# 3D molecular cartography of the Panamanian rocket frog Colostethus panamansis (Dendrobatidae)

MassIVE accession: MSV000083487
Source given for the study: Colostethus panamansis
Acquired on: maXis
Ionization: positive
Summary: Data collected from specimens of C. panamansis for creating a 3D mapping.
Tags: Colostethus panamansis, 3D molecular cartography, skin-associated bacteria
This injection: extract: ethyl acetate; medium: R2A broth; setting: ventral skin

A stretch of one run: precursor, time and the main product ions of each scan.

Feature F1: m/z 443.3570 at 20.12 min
131.0063 89
152.1049 63
172.9573 66
203.0297 72
222.1567 64
251.0302 78
255.0176 59
283.1483 61
312.1591 100
315.1872 72
378.2355 70
423.2996 89
441.2588 88
441.3594 64

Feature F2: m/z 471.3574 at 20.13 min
146.9995 86
152.0568 55
161.0556 56
162.9450 63
165.0128 50
199.0690 51
201.0221 64
205.0734 64
216.9214 77
243.1730 60
268.2092 54
287.1697 60
337.1006 100
469.1901 77

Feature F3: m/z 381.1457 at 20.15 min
126.0890 20
157.1336 22
176.0615 12
178.0810 14
192.0953 12
234.1176 43
236.1267 14
271.1982 13
280.1948 14
291.1634 51
292.1691 20
336.1480 16
336.2267 100
337.2355 16

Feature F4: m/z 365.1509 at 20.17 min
105.0416 22
131.0052 25
149.0239 49
151.1163 23
158.9613 87
163.0773 52
199.1585 36
226.2200 32
226.9491 100
227.0181 25
243.1003 38
294.1747 31
296.0913 24
305.1634 23

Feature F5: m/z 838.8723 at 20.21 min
158.9642 8
216.9210 4
226.9531 100
227.9557 6
294.9367 14
362.9278 31
363.9363 3
377.2485 3
430.9138 44
498.9017 7
566.8884 8

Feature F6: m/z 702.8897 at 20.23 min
158.9651 18
226.9523 100
227.9539 4
294.9344 3
362.9283 11
430.9126 3
699.0032 5
699.4711 5
699.9913 4
700.1000 4
700.4466 3

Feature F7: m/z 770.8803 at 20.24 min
158.9655 19
226.9523 100
294.9406 7
362.9297 20
430.9157 13

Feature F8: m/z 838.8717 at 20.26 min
158.9632 6
216.9246 5
226.9512 100
227.9547 4
294.9356 13
362.9261 53
363.9266 3
377.2448 4
430.9130 37
431.9183 5
498.9012 10
566.8958 3

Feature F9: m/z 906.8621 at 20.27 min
158.9621 10
226.9514 100
227.9574 7
228.9558 5
294.9367 13
362.9264 56
363.9284 3
420.8906 4
430.9097 43
431.9165 5
498.8994 13
566.8981 6
634.8792 6
703.8619 3

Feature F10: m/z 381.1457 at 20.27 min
112.0695 14
126.0929 20
180.1024 23
182.1171 17
206.0775 13
225.1448 17
225.1713 11
234.1103 41
236.1308 24
273.1654 11
279.1665 33
291.1672 59
336.2261 100
337.2271 13

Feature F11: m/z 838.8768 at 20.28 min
158.9630 8
226.9516 100
227.9537 7
294.9323 11
362.9268 31
430.9167 35
498.9079 9
634.8816 4

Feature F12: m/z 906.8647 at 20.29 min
158.9636 16
216.9214 9
218.9158 3
226.9501 100
251.0233 4
294.9406 9
362.9263 46
363.9402 5
430.9153 44
488.8862 4
498.9015 20
499.9013 5
566.8788 5
634.8787 4
